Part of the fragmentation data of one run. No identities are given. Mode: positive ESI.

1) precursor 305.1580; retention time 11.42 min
305.159:100 303.239:20 303.153:28 280.952:20 239.121:31 234.970:26 233.130:20 220.041:34 213.248:19 212.254:21 151.002:38 130.964:29 91.054:35 80.950:20

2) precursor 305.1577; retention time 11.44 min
305.157:100 303.149:27 269.896:8 267.874:14 253.894:12 237.902:11 219.176:10 212.247:11 211.114:13 194.966:10 186.883:7 138.900:8 135.003:10 91.055:10

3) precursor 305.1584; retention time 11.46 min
305.159:100 303.147:9 281.901:9 269.855:9 258.006:4 246.832:6 234.186:8 208.898:5 197.023:6 191.031:5 162.909:5 107.967:5 80.947:8

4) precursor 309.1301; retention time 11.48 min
309.132:100 307.258:9 307.135:13 250.085:9 187.100:8 183.070:8 169.049:11 163.099:10 153.007:9 146.042:14 138.900:11 135.004:9 130.049:11 82.951:11

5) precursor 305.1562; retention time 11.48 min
305.159:100 303.139:17 303.013:5 302.747:3 286.189:4 234.952:6 212.235:6 207.894:4 184.138:6 138.902:7 133.086:6 113.060:5 91.054:8 80.947:11

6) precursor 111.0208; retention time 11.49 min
109.018:36 106.011:20 100.948:14 100.013:29 98.011:17 97.010:100 88.003:43

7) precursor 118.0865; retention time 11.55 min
118.087:100 114.983:5

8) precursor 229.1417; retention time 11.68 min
229.141:100 212.122:5 189.112:4 148.080:7 147.089:6 119.973:5 90.977:4

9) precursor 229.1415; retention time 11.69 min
229.142:100 189.144:4 181.976:5 172.090:4 163.969:9 160.822:6 119.972:21

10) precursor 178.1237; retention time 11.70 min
178.121:100 153.942:8 151.086:10 140.073:9 137.083:9 136.089:9 131.046:9 119.049:11

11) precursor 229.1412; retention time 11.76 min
229.143:100 212.236:3 211.128:3 200.969:3 194.147:3 186.976:7 174.991:2 162.998:4 148.092:5 139.984:3

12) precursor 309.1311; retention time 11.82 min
309.130:100 290.165:11 283.150:9 274.093:14 255.899:10 252.986:7 210.180:5 207.061:8 168.990:9 140.879:6 110.068:16 91.091:5 82.947:11 80.949:27

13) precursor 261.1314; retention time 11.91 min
261.130:100 245.056:4 238.857:6 233.898:5 227.062:5 220.860:5 219.154:4 215.107:3 204.109:5 179.100:5 163.051:6 132.988:5

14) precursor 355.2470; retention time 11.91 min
355.247:100 294.102:13 288.848:9 260.021:6 244.070:7 226.944:6 226.042:6 217.232:6 213.010:7 184.896:6 159.119:8 158.944:6 122.984:9 115.018:9

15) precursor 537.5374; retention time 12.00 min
537.534:68 300.317:4 299.308:27 283.280:31 282.278:100 281.297:18

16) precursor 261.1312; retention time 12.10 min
261.132:100 243.881:4 237.994:4 234.997:4 222.111:3 221.116:3 219.058:4 206.129:4 202.869:4 188.119:5 143.070:5 116.976:5 90.974:6 83.086:7

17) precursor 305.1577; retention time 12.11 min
305.160:100 303.146:20 303.112:11 262.905:10 261.973:9 258.015:14 257.989:14 213.247:7 177.064:13 168.036:7 138.907:9 91.052:7 82.944:10 80.948:31

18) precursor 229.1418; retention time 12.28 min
229.141:100 186.980:4 182.974:4 163.968:3 163.929:4 153.137:4 146.074:3 134.951:4 133.972:3 123.970:4 119.976:8 108.047:4 80.954:4

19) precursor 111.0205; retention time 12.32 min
111.020:16 109.022:100 106.015:93 100.015:18 98.006:50 97.011:68 92.040:26 88.004:43

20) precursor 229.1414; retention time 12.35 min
229.143:100 225.074:6 213.777:3 189.116:7 187.990:4 186.975:6 185.075:3 184.890:4 171.112:6 161.197:4 108.042:12 92.979:5 75.945:6

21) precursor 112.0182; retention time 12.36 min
110.018:28 109.017:10 107.014:50 106.013:33 98.008:66 97.009:100 89.002:39 79.995:23

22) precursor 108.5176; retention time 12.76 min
80.944:91 79.935:100

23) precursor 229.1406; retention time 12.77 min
229.141:100 214.118:7 211.119:6 184.079:4 182.980:5 181.946:5 172.085:9 163.970:6 162.999:5 145.957:11 119.972:6 91.981:5 90.977:5 80.939:6

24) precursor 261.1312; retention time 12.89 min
261.132:100 259.101:6 226.892:2 218.157:4 215.989:2 193.971:3 191.154:5 162.102:4 159.116:4 113.031:3 107.967:3

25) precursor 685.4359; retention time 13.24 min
685.436:100 685.328:2 684.804:1

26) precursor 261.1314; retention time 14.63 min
261.132:100 246.154:5 245.156:5 227.066:4 220.250:3 206.104:9 205.139:5 200.156:7 190.126:8 189.087:3 180.999:6 164.086:6 140.905:3 90.966:4

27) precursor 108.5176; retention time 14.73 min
100.015:22 98.950:5 98.016:100 97.928:8 97.007:30 96.001:13 88.006:11 79.939:15 77.939:12

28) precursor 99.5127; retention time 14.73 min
98.010:6 97.010:100 96.007:9 92.947:4 88.004:18 79.001:7

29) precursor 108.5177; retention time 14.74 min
105.035:26 102.933:12 100.008:15 98.014:100 97.995:24 97.949:10 97.011:80 95.011:18 94.944:14 88.005:38 87.122:20

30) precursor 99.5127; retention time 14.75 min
98.007:10 97.010:100 96.010:6 88.005:41 78.999:3 74.938:4

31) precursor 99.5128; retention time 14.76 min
98.007:20 97.010:100 89.003:7 88.005:32

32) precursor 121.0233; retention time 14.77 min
118.964:26 118.026:44 116.974:33 115.945:32 114.947:46 109.941:28 106.935:44 106.015:100 100.014:35 97.060:33 97.009:85 88.004:35 79.000:39 76.929:37

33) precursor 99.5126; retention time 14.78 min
98.009:13 97.010:100 96.010:22 88.005:37 87.004:21 79.000:3

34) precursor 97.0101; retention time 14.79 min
97.011:100 95.012:36 90.947:15 90.005:14 88.002:15 87.005:94 86.008:49 77.998:16

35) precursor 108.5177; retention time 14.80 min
106.998:5 106.014:8 105.031:4 99.948:12 99.011:4 98.014:100 97.011:11 96.009:50 95.011:16 90.947:12 89.005:4 87.005:62 86.006:17 77.000:4

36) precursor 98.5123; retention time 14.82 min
97.010:37 96.009:100 95.012:9 90.949:5 88.006:15 87.004:99 86.006:8 78.001:9

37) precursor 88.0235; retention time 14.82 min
86.007:100 83.999:10

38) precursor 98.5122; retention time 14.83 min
97.010:7 96.009:100 95.011:6 87.004:71 86.007:5 77.999:5

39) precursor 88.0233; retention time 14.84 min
86.006:100 85.962:5 81.997:14 77.992:12

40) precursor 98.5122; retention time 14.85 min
97.010:8 96.010:100 95.012:4 88.005:3 87.004:82 86.006:3 78.000:4

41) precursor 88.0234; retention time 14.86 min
86.007:100 78.003:15 77.002:13

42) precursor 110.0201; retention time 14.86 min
108.019:5 105.016:10 99.948:4 99.013:37 98.014:10 96.009:87 95.012:9 90.948:4 87.004:100 86.006:7 77.999:7

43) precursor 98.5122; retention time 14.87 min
97.010:4 96.010:100 95.011:6 90.947:3 87.004:88 86.006:5 77.999:4

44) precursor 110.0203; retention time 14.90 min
110.021:3 108.019:5 105.015:8 99.948:4 99.014:34 98.015:7 96.009:88 95.011:4 87.004:100 86.007:6 77.999:11

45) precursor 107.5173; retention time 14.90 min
105.993:6 105.029:17 105.004:7 104.004:5 102.027:8 97.950:5 97.009:7 95.010:14 93.021:100 87.005:6 86.006:21 85.910:5 84.065:8 84.016:8

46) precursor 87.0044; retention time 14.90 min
87.005:100 84.069:18 84.016:49 75.011:20

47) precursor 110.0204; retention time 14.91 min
110.021:5 108.018:4 105.014:9 99.949:5 99.013:41 98.015:8 96.010:83 95.011:7 90.948:4 87.004:100 86.007:8 77.999:8

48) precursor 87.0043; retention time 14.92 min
87.004:100 85.023:4 84.017:8 84.002:9 77.998:10

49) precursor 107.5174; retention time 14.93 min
105.997:10 99.129:11 97.952:14 97.028:13 95.014:49 93.116:7 93.020:100 89.970:10 89.947:13 88.946:9 87.004:12 86.006:47 77.002:14 74.996:15

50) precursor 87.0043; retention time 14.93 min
87.004:100 83.034:9 78.001:16 75.012:27

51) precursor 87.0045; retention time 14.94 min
87.005:100 84.959:7 84.014:1 82.994:1 81.938:1 77.999:6 77.002:3 76.938:1

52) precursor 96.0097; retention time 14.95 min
96.010:65 90.948:18 88.952:10 88.006:3 87.004:100 86.007:40 77.999:7

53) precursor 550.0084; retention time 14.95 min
545.945:4 539.497:8 539.002:23 538.501:96 538.009:5 537.506:10 527.997:5 527.495:28 526.995:100 526.500:5 525.989:10 453.952:7 133.970:11 115.960:13

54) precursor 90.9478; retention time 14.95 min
90.948:24 88.023:8 88.006:3 87.005:100 77.998:5

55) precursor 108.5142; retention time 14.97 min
105.015:5 99.948:12 96.010:70 95.012:6 90.948:8 87.005:100 86.007:8 77.999:8

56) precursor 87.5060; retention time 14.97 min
81.937:50 78.997:38 77.996:100 75.011:39 74.939:61

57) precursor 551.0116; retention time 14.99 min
545.951:5 540.508:5 539.497:26 539.004:39 538.501:100 537.506:9 536.999:5 528.504:5 527.998:6 527.495:30 526.995:88 526.501:6 133.970:16 115.961:16

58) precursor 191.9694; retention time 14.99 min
170.975:6 167.966:5 164.985:100 162.990:8 149.940:7 148.990:21 148.956:5 146.976:6 135.045:6 134.975:15 132.979:5 116.964:10 107.047:5 90.949:5

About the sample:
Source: Mus musculus
MS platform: maXis
Run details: health: autism spectrum disorder model
Study: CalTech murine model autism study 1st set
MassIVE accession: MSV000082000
